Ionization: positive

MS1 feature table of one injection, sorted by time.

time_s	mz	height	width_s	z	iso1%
1034	100.511	5.1e0	17	-	-
1035	438.375	1.0e1	8	-	-
1035	425.371	6.1e0	7	-	-
1035	295.238	6.1e0	4	-	-
1036	729.213	4.1e0	7	-	-
1036	359.224	2.0e0	8	-	-
1038	498.410	7.1e0	5	-	-
1039	145.986	1.1e1	10	-	-
1039	182.192	7.1e0	13	-	-
1039	391.279	5.1e0	6	-	-
1039	494.448	3.0e0	4	-	-
1040	714.240	8.1e0	4	-	-
1040	112.017	3.0e0	7	-	-
1040	103.127	2.0e0	10	-	-
1041	339.345	2.0e0	8	-	-
1043	121.969	5.1e0	6	-	-
1043	689.175	4.1e0	7	-	-
1043	513.424	3.0e0	6	-	-
1044	716.236	3.0e0	9	-	-
1045	379.309	7.1e0	10	-	-
1045	240.190	5.1e0	7	-	-
1046	440.357	2.2e1	6	-	-
1046	142.101	6.1e0	7	-	-
1047	336.312	8.0e0	12	-	-
1047	638.212	3.0e0	6	-	-
1048	184.986	2.0e0	6	-	-
1050	291.256	8.8e0	8	-	-
1051	170.097	6.1e0	11	-	-
1051	129.068	3.0e0	7	-	-
1052	396.336	1.8e1	11	-	-
1052	610.195	7.1e0	10	-	-
1053	440.362	2.5e1	10	-	-
1054	482.407	1.3e1	6	-	-
1054	526.427	1.0e1	11	-	-
1054	192.982	8.2e0	7	-	-
1054	143.965	5.1e0	7	-	-
1055	424.360	1.8e1	7	-	-
1055	512.417	1.0e1	20	-	-
1056	112.088	2.9e1	7	-	-
1056	484.390	2.5e1	13	-	-
